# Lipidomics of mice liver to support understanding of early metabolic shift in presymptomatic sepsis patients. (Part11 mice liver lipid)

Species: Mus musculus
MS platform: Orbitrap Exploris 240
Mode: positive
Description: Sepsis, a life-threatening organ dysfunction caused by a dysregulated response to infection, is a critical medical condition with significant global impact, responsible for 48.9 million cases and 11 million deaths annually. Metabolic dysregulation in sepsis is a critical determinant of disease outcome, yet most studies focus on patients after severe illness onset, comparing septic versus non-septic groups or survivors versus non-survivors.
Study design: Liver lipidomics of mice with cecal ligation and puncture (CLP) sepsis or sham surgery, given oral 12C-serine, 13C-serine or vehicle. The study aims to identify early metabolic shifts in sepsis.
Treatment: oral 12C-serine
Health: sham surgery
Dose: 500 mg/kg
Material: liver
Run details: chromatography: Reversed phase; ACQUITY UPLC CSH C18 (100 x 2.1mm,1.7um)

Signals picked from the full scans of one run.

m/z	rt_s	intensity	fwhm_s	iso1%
344.228	867	2.7e5	5	-
1101.214	867	2.5e5	4	-
388.254	867	2.3e5	10	-
1441.453	867	2.3e5	3	-
342.353	867	2.1e5	4	-
354.285	867	2.0e5	16	-
849.519	867	2.0e5	3	-
724.040	868	2.4e5	7	-
394.353	868	1.9e5	17	-
1100.217	869	2.1e5	7	-
569.434	870	4.1e5	9	28
1297.285	871	2.0e5	14	-
592.676	872	1.8e6	4	41
1236.363	872	3.1e5	3	-
1234.363	872	2.3e5	3	-
563.422	873	4.1e5	5	-
1472.339	873	2.7e5	24	-
723.733	873	2.0e5	4	-
1322.322	874	1.8e6	8	122
524.459	874	1.4e6	7	-
213.164	874	1.4e6	4	14
525.463	874	1.0e6	6	23
201.164	874	8.7e5	4	17
650.645	874	8.0e5	4	39
962.322	874	6.4e5	3	88
672.626	874	5.4e5	5	44
656.583	874	4.7e5	7	51
1071.907	874	3.6e5	5	99
1361.309	874	2.9e5	14	51
1370.279	874	2.5e5	5	-
844.277	874	2.5e5	3	86
661.537	874	2.5e5	7	52
547.449	874	1.9e5	4	-
682.598	874	9.7e5	4	46
687.553	874	5.3e5	3	40
549.507	874	4.9e5	22	-
227.180	874	4.7e5	4	-
738.660	874	4.2e5	3	47
299.062	874	2.4e5	5	-
716.525	874	2.2e5	5	-
350.892	874	2.1e5	41	-
890.318	875	1.6e6	4	84
1216.401	875	1.2e6	3	115
708.614	875	1.1e6	4	58
1230.408	875	8.8e5	4	120
1229.400	875	6.0e5	4	-
713.569	875	6.0e5	4	39
764.676	875	4.9e5	4	30
1473.339	875	4.3e5	24	-
1412.382	875	2.9e5	5	118
624.628	875	2.5e5	5	-
359.029	875	2.1e5	3	-
1113.290	875	1.9e5	3	-
736.642	875	1.9e5	5	-
1356.321	876	6.4e5	9	109
1215.385	876	2.9e5	3	-
729.542	876	2.5e5	5	-
730.540	876	2.3e5	7	57
1262.364	876	1.2e6	5	97
1260.376	876	5.1e5	3	108
832.279	876	3.3e5	3	77
1131.334	876	3.0e5	5	109
1354.335	876	2.9e5	5	119
1204.313	877	1.6e6	4	111
662.645	877	3.0e5	4	40
734.629	877	2.4e5	7	-
550.474	877	2.1e5	3	-
684.627	878	2.5e5	3	50
1085.345	878	2.5e5	3	-
1084.345	878	2.2e5	3	-
658.611	879	2.5e6	5	47
636.629	879	2.4e6	5	50
709.719	879	7.6e5	5	48
618.619	879	7.5e5	3	52
674.586	879	3.6e5	5	44
781.580	879	2.4e5	10	-
288.922	880	9.2e5	145	-
1056.277	880	8.4e5	4	103
1483.425	880	5.0e5	5	-
1446.211	880	4.4e5	4	-
359.029	880	2.9e5	3	-
355.070	880	2.2e5	3	-
593.598	880	2.2e5	15	-
1221.347	880	2.1e5	7	-
1484.438	880	1.4e6	4	133
1444.212	880	8.5e5	4	-
1444.639	880	8.1e5	4	-
1442.168	880	6.5e5	4	112
1463.329	880	6.3e5	5	144
1469.426	880	5.5e5	3	-
1446.638	880	4.5e5	3	-
1408.368	880	4.0e5	3	99
1444.097	880	3.9e5	3	-
1429.372	880	3.6e5	4	74
1407.361	880	2.6e5	3	-
299.062	880	2.6e5	4	-
1428.379	880	2.3e5	3	-
720.873	880	2.1e5	6	-
1416.277	881	7.1e5	17	131
748.544	881	2.0e5	4	-
220.935	882	3.1e5	51	-
966.263	884	6.5e5	3	94
1360.310	884	3.9e5	25	-
1201.410	884	3.7e5	3	89
996.310	884	3.5e5	4	77
904.760	884	3.0e5	9	63
1200.410	884	2.5e5	3	-
1008.364	885	1.8e6	4	98
909.716	885	2.5e5	8	50
1272.128	886	1.1e6	3	91
607.566	886	1.1e6	4	41
1474.338	886	5.3e5	29	69
341.305	886	3.8e5	4	-
846.293	886	3.7e5	4	-
847.293	886	3.3e5	4	74
715.545	886	3.3e5	5	51
1472.337	886	2.7e5	8	131
930.775	886	2.2e5	7	60
684.651	886	7.6e5	3	45
670.634	886	5.8e5	4	51
698.665	886	2.6e5	3	43
705.518	886	2.2e5	4	43
625.576	886	2.2e5	3	43
694.635	887	2.2e5	4	-
668.619	888	2.3e5	5	-
673.575	888	2.6e5	5	-
1207.293	890	2.0e6	5	-
1210.291	890	1.0e6	5	44
1424.245	890	4.7e5	4	108
798.639	890	3.1e5	4	39
908.791	890	2.8e5	7	49
1235.323	890	2.0e5	5	83
1318.455	890	2.7e6	3	-
1369.183	890	1.1e6	4	111
1291.421	890	9.2e5	4	86
1368.183	890	7.3e5	4	-
1290.420	890	7.1e5	4	-
1304.424	890	7.0e5	3	105
1303.419	890	4.4e5	3	-
1160.183	890	4.1e5	3	100
1283.327	890	3.9e5	6	124
1250.236	890	3.4e5	3	96
1328.320	890	2.5e5	5	-
1263.584	890	2.3e5	3	97
1289.404	890	2.3e5	3	-
1249.238	890	2.2e5	5	-
1429.352	890	2.1e5	4	97
782.080	890	2.1e5	4	-
1458.232	891	1.5e6	11	142
802.389	891	3.2e5	3	49
1159.184	891	3.0e5	5	-
1204.348	892	2.0e5	3	119
980.278	893	2.3e6	4	-
981.279	893	2.3e6	4	93
1278.333	893	7.8e5	4	124
684.614	893	3.5e5	15	44
1036.342	893	3.2e5	3	92
1334.397	893	2.7e5	3	102
738.617	893	2.5e5	3	68
723.734	894	1.1e6	5	47
709.719	894	2.0e5	5	56
632.634	894	1.1e6	5	47
688.601	894	5.2e5	4	42
964.338	895	8.8e5	4	84
1308.216	896	2.6e6	5	126
744.654	896	2.3e6	5	52
758.670	896	2.3e6	8	50
1364.279	896	9.4e5	5	117
732.617	896	9.0e5	7	47
800.716	896	4.7e5	7	56
788.677	896	4.6e5	21	62
786.701	896	4.2e5	10	46
753.545	896	3.5e5	8	63
1147.327	898	6.4e5	5	88
1146.326	898	5.6e5	5	-
813.658	898	1.7e6	4	28
833.584	898	1.7e6	4	55
1399.266	898	1.1e6	17	109
819.619	898	3.5e5	3	-
816.602	898	2.4e5	4	-
1218.366	899	2.3e6	3	116
1457.329	899	2.9e5	18	78
710.630	899	2.3e5	7	50
1274.429	899	2.1e5	3	126
736.644	900	3.1e5	5	52
906.775	901	2.5e5	7	-
1454.331	902	2.7e5	17	135
1082.383	902	1.5e6	3	99
762.661	902	2.1e5	5	60
911.730	902	2.0e5	8	-
1398.266	903	7.8e5	15	-
1041.282	903	4.5e5	3	93
1040.281	903	3.5e5	4	-
1296.349	903	2.5e5	11	95
1404.262	903	2.3e5	15	-
907.778	904	1.9e5	6	-
1392.473	904	2.5e6	4	134
804.739	904	5.1e5	3	129
1378.442	904	4.3e5	4	95
1364.436	904	4.0e5	4	135
804.236	904	2.9e5	3	-
1377.438	904	2.3e5	4	-
299.062	904	2.1e5	3	-
694.518	904	2.1e5	6	-
838.670	905	8.8e5	4	-
839.671	905	8.0e5	4	-
826.670	905	3.3e5	3	57
920.310	905	2.4e5	5	-
1339.305	906	5.1e5	14	106
203.086	906	3.0e5	5	-
921.311	906	2.4e5	4	74
853.681	906	3.0e5	5	-
1353.348	907	5.9e5	4	95
1352.346	907	4.3e5	3	-
875.653	907	2.2e5	5	51
1409.415	907	2.1e5	3	-
269.226	908	1.6e6	5	24
1248.250	908	6.9e5	6	106
552.490	908	3.9e5	5	37
1054.297	910	1.6e6	4	103
1440.991	910	8.7e5	5	93
1445.946	910	3.4e5	4	91
1110.360	910	2.5e5	4	106
1474.339	911	2.1e5	5	-
590.623	912	2.7e5	3	39
663.713	912	2.2e5	4	43
990.273	912	2.1e5	4	176
1293.385	912	1.7e6	3	102
1292.385	912	1.3e6	3	-
1038.357	912	5.0e5	4	97
757.649	912	3.6e5	4	-
760.674	912	2.6e5	8	-
936.823	912	2.5e5	7	74
1471.960	913	1.3e6	4	91
1449.980	913	6.7e5	4	82
1493.940	913	3.7e5	5	79
675.590	913	2.7e5	4	45
841.246	915	1.2e6	4	159
1466.493	916	1.8e6	3	134
1493.022	916	3.2e5	5	76
966.755	916	2.9e5	4	84
1452.461	917	4.3e5	4	109
1438.455	917	3.3e5	4	117
1451.458	917	2.7e5	3	-
1156.402	918	1.1e6	4	110
866.724	918	2.4e5	13	-
1115.300	918	2.3e5	4	100
717.600	918	2.0e5	7	44
1114.299	918	1.9e5	3	-
916.739	919	2.7e5	10	79
712.645	919	2.7e5	13	59
937.667	919	2.0e5	6	73
921.696	919	1.9e5	9	64
1426.370	920	2.2e5	3	136
1027.283	920	2.4e5	4	172
963.684	922	6.2e5	5	64
942.755	922	9.2e5	6	63
947.711	922	5.8e5	6	69
998.817	922	2.6e5	5	76
992.773	924	6.8e5	3	69
1013.698	924	4.9e5	4	70
997.727	924	4.1e5	3	73
1443.006	924	2.7e5	5	100
764.676	924	2.5e5	5	56
870.696	924	2.2e5	4	-
926.760	924	1.9e5	4	69
878.256	925	2.6e6	4	169
1129.317	925	1.2e6	4	98
1128.316	925	1.0e6	4	-
1367.405	925	8.6e5	4	114
1366.403	925	5.7e5	4	-
790.692	925	2.1e5	8	63
1185.380	925	2.0e5	4	98
1469.022	926	1.3e6	5	81
1473.976	926	4.2e5	5	96
1112.375	927	2.7e5	4	108
816.708	928	4.0e5	6	59
821.663	928	2.5e5	6	60
914.673	928	2.3e5	18	-
1064.292	929	2.1e5	4	201
1230.420	931	6.8e5	4	115
847.678	932	4.8e5	7	57
863.653	932	3.2e5	7	57
1024.831	932	2.4e5	4	60
842.723	932	8.2e5	7	60
968.770	932	8.1e5	5	68
973.725	932	4.9e5	4	67
989.700	932	4.9e5	4	66
898.782	932	3.0e5	9	64
913.668	934	4.4e5	5	-
873.694	934	1.6e6	5	66
889.668	934	1.2e6	5	62
892.739	934	6.4e5	5	70
897.698	934	3.8e5	5	68
481.413	934	1.9e5	4	61
910.787	935	4.9e5	6	73
939.684	936	1.5e6	6	63
924.800	936	8.3e5	7	65
960.801	936	4.8e5	5	84
1440.423	936	3.8e5	3	120
923.710	936	1.6e6	6	61
915.683	937	2.3e6	5	71
950.817	937	2.1e6	5	62
936.801	937	1.1e6	5	64
974.815	937	8.5e5	6	68
923.788	937	7.0e5	4	-
1101.304	937	2.6e5	5	179
764.572	937	2.0e5	19	-
1000.833	938	1.7e6	5	68
986.817	938	1.1e6	5	70
972.801	938	9.9e5	5	71
1202.334	938	7.1e5	4	-
1259.399	938	2.1e5	3	105
1203.335	939	8.9e5	3	97
830.722	939	2.3e5	5	77
1471.037	940	2.2e5	5	95
968.770	941	6.1e5	4	71
973.725	941	3.8e5	4	62
880.717	941	3.7e5	4	74
989.700	941	3.4e5	5	74
885.674	941	2.1e5	5	52
991.714	942	3.4e5	5	65
994.786	942	3.1e5	5	71
999.742	942	2.0e5	5	57
1015.714	942	1.9e5	4	68
970.784	942	6.0e5	5	62
740.676	942	3.2e5	7	51
975.739	942	3.0e5	5	74
766.692	942	2.0e5	6	50
1304.439	943	5.2e5	4	-
1305.440	944	7.0e5	4	96
882.756	944	2.4e5	4	62
792.707	945	5.5e5	6	55
797.663	945	3.4e5	5	54
906.754	945	2.1e5	4	59
848.768	946	2.6e5	6	49
818.723	946	1.5e6	5	59
823.678	946	9.5e5	5	55
874.783	946	6.9e5	7	62
839.656	946	5.2e5	4	51
968.718	946	4.2e5	5	-
860.770	946	2.8e5	5	61
989.837	946	2.0e5	5	46
925.725	947	2.7e6	5	63
941.699	947	1.9e6	6	71
976.832	947	1.5e6	5	-
963.820	947	5.8e5	6	-
978.839	947	3.7e5	5	33
996.801	948	2.2e5	5	66
826.262	948	2.1e5	4	68
900.800	949	2.5e6	7	58
865.668	949	1.8e6	6	67
886.786	949	1.1e6	6	58
944.770	949	7.4e5	4	72
970.785	949	6.4e5	5	79
949.728	949	3.6e5	3	-
1026.847	949	2.1e5	3	-
965.700	950	3.5e5	5	69
975.741	950	3.4e5	5	64
991.718	950	3.3e5	7	82
496.421	950	2.2e5	80	-
972.800	950	5.7e5	5	-
1000.831	950	3.1e5	6	-
977.755	950	2.2e5	3	-
643.484	950	1.9e5	4	-
1276.353	951	6.8e5	4	102
978.763	951	2.4e5	7	-
1334.417	951	2.1e5	3	-
910.784	952	2.2e5	5	-
981.865	952	2.2e5	7	-
1179.316	952	1.9e5	5	-
1175.821	953	3.4e5	4	146
959.684	953	2.4e5	5	86
745.548	953	2.0e5	7	-
683.601	954	1.5e6	9	41
203.086	954	4.6e5	7	-
911.783	954	3.3e5	8	-
966.847	954	3.1e5	7	63
720.874	954	2.4e5	15	-
202.078	954	2.2e6	7	14
848.515	954	2.9e5	30	38
784.722	954	2.1e5	5	-
774.565	954	2.1e5	11	-
708.587	954	2.0e5	10	-
742.674	955	2.3e6	10	50
726.643	955	5.0e5	5	47
1378.460	955	4.3e5	4	99
806.723	955	3.5e5	5	-
759.235	955	3.0e5	4	-
694.520	955	2.0e5	6	-
974.816	956	2.0e6	4	68
988.832	956	1.8e6	4	69
973.804	956	5.4e5	5	-
780.707	956	2.6e5	5	-
961.798	956	2.3e5	3	-
709.516	956	2.2e5	8	-
770.706	956	2.2e5	7	-
741.653	956	2.0e5	5	-
721.553	957	1.2e6	10	-
832.738	957	3.4e5	6	73
